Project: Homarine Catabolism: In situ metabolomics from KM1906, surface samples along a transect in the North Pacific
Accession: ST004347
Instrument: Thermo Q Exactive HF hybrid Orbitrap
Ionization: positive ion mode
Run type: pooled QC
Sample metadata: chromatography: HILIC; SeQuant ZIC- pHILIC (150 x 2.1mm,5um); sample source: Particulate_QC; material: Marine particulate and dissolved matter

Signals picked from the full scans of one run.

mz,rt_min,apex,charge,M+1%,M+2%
208.191,1.73,6.8e4,-,-,-
211.133,1.73,5.8e4,-,-,-
111.081,1.73,5.2e4,-,-,-
386.254,1.73,4.7e4,-,-,-
101.097,1.73,4.6e4,-,-,-
428.264,1.73,4.4e4,-,-,-
304.248,1.73,4.4e4,-,-,-
83.086,1.73,4.2e4,-,-,-
241.180,1.73,3.6e4,-,-,-
344.207,1.73,3.6e4,-,-,-
229.144,1.73,3.6e4,-,-,-
332.207,1.73,3.5e4,-,-,-
147.117,1.73,3.4e4,-,-,-
356.207,1.73,3.3e4,-,-,-
272.222,1.73,3.0e4,-,-,-
195.102,1.73,3.0e4,-,-,-
283.191,1.73,2.7e4,-,-,-
401.276,1.73,2.7e4,-,-,-
652.413,1.73,2.6e4,-,-,-
149.060,1.75,1.2e5,-,-,-
274.201,1.75,5.3e4,-,-,-
123.117,1.75,4.2e4,-,-,-
115.076,1.75,4.1e4,-,-,-
358.223,1.75,3.2e4,-,-,-
314.197,1.75,3.1e4,-,-,-
214.180,1.75,3.0e4,-,-,-
241.144,1.75,2.8e4,-,-,-
169.122,1.76,7.8e4,-,-,-
121.102,1.76,4.0e4,-,-,-
227.128,1.76,4.0e4,-,-,-
191.107,1.76,3.2e4,-,-,-
364.233,1.76,3.2e4,-,-,-
207.138,1.76,3.0e4,-,-,-
135.117,1.76,2.5e4,-,-,-
133.134,1.76,2.4e4,-,-,-
280.174,1.78,9.0e4,-,-,-
264.160,1.78,5.8e4,-,-,-
276.181,1.78,5.7e4,-,-,-
350.208,1.78,4.4e4,-,-,-
149.096,1.78,3.5e4,-,-,-
267.168,1.78,3.5e4,-,-,-
179.107,1.78,3.4e4,-,-,-
294.155,1.78,2.7e4,-,-,-
110.060,1.78,2.7e4,-,-,-
73.066,1.80,8.6e4,-,-,-
149.117,1.80,6.4e4,-,-,-
177.128,1.80,5.7e4,-,-,-
400.233,1.80,5.1e4,-,-,-
322.186,1.80,5.0e4,-,-,-
290.196,1.80,4.9e4,-,-,-
318.191,1.80,4.5e4,-,-,-
306.191,1.80,4.3e4,-,-,-
283.166,1.80,4.1e4,-,-,-
342.239,1.80,3.8e4,-,-,-
127.112,1.80,3.7e4,-,-,-
216.196,1.80,3.5e4,-,-,-
396.917,1.80,3.4e4,-,-,-
186.149,1.80,3.2e4,-,-,-
218.139,1.80,3.1e4,-,-,-
318.228,1.80,3.0e4,-,-,-
242.175,1.80,2.9e4,-,-,-
328.212,1.80,2.9e4,-,-,-
290.160,1.80,2.8e4,-,-,-
213.149,1.80,2.7e4,-,-,-
440.301,1.80,2.5e4,-,-,-
380.218,1.80,2.5e4,-,-,-
200.165,1.80,2.5e4,-,-,-
217.191,1.81,5.8e4,-,-,-
107.086,1.81,4.9e4,-,-,-
159.031,1.81,3.0e4,-,-,-
308.170,1.81,2.9e4,-,-,-
362.218,1.81,2.9e4,-,-,-
210.029,1.81,2.6e4,-,-,-
179.064,1.81,2.6e4,-,-,-
109.102,1.83,1.4e5,-,-,-
197.117,1.83,5.4e4,-,-,-
209.154,1.83,5.0e4,-,-,-
415.254,1.83,3.9e4,-,-,-
139.112,1.83,3.7e4,-,-,-
387.260,1.83,3.5e4,-,-,-
209.117,1.83,3.3e4,-,-,-
227.164,1.83,3.2e4,-,-,-
181.159,1.83,2.7e4,-,-,-
188.958,1.83,2.4e4,-,-,-
316.223,1.84,9.9e4,-,-,-
155.107,1.84,6.7e4,-,-,-
297.127,1.84,6.6e4,-,-,-
180.175,1.84,4.7e4,-,-,-
286.165,1.84,2.6e4,-,-,-
221.117,1.84,2.6e4,-,-,-
99.092,1.84,2.3e4,-,-,-
177.112,1.86,6.7e4,-,-,-
342.228,1.86,5.2e4,-,-,-
390.285,1.86,3.8e4,-,-,-
402.249,1.86,3.2e4,-,-,-
127.087,1.86,3.0e4,-,-,-
198.128,1.86,3.0e4,-,-,-
135.102,1.87,1.5e5,-,-,-
193.144,1.87,1.4e5,-,-,-
210.170,1.87,5.1e4,-,-,-
